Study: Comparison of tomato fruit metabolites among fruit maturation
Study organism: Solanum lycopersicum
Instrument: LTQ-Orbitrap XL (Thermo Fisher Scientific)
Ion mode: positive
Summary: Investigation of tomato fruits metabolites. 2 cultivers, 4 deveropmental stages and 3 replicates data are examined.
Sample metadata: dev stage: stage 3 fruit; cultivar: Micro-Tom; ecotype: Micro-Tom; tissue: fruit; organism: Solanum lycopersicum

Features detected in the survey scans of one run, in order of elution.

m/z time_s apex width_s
304.139 136 1.4e5 18
259.129 136 5.5e4 18
314.144 137 1.2e5 20
168.102 139 1.6e5 14
107.049 139 5.8e4 15
327.335 139 4.7e4 8
251.034 139 4.3e4 149
229.032 139 4.3e4 22
195.088 140 3.2e5 35
342.139 140 2.0e5 17
151.075 140 1.6e5 16
245.006 140 1.1e5 25
501.208 140 8.4e4 11
143.515 140 5.2e4 17
198.762 140 5.0e4 45
423.035 140 4.6e4 19
171.029 140 4.1e4 13
189.039 143 2.6e5 22
143.034 143 2.0e5 31
286.092 143 1.1e5 14
277.013 143 7.1e4 19
383.145 145 2.0e5 15
161.044 145 1.9e5 21
538.127 145 7.5e4 19
252.108 145 4.3e4 21
379.160 148 5.5e4 21
396.186 151 7.0e4 22
160.079 153 5.2e4 12
191.082 154 8.9e4 18
555.255 154 6.8e4 14
175.087 154 4.7e4 18
540.143 154 4.6e4 17
198.765 154 4.5e4 19
190.107 155 1.0e5 28
353.197 155 9.6e4 9
519.218 155 6.3e4 17
457.218 155 6.2e4 17
366.202 155 5.0e4 14
178.099 155 4.2e4 12
185.165 156 1.6e5 18
225.087 156 5.9e4 18
280.995 156 4.8e4 171
482.187 158 1.1e5 25
369.322 158 1.0e5 15
581.234 159 1.1e5 15
265.023 160 5.0e4 159
160.073 160 4.9e4 5
198.768 162 5.1e4 16
209.092 162 4.9e4 25
166.089 164 2.4e5 5
166.083 164 2.3e5 13
250.039 164 5.0e4 15
570.218 166 1.4e5 12
166.091 166 7.9e4 8
508.202 166 6.9e4 17
149.060 167 1.0e5 18
468.186 167 4.4e4 16
103.054 167 4.4e4 15
131.049 167 4.3e4 17
215.128 168 5.4e4 455
342.141 170 2.1e5 20
382.186 170 5.9e4 12
166.092 171 6.4e4 18
166.079 171 6.1e4 10
209.128 174 2.3e5 20
138.091 174 4.9e4 17
199.097 178 1.1e5 22
234.134 180 9.0e4 23
141.055 180 5.5e4 22
320.134 181 1.0e5 20
262.165 181 7.8e4 28
195.088 183 3.0e5 29
177.034 183 1.3e5 230
130.526 183 7.2e4 18
235.185 183 6.5e4 9
145.050 185 2.3e5 283
187.097 185 6.7e4 414
198.768 185 5.9e4 9
195.088 191 3.1e5 10
390.139 193 7.1e4 25
198.769 193 5.1e4 8
322.113 193 4.3e4 17
310.150 195 3.1e5 25
113.060 195 1.2e5 29
293.123 195 7.0e4 27
131.070 199 7.8e4 29
251.139 201 1.1e5 21
186.173 201 6.0e4 14
203.139 201 5.0e4 16
195.088 207 3.0e5 14
171.149 209 2.5e5 1128
380.149 209 2.0e5 23
189.106 209 4.8e4 18
284.018 211 5.4e4 319
198.772 211 4.9e4 18
324.129 216 4.2e4 29
100.112 218 4.3e4 14
158.003 220 2.3e5 147
146.118 220 9.9e4 19
167.013 220 7.2e4 339
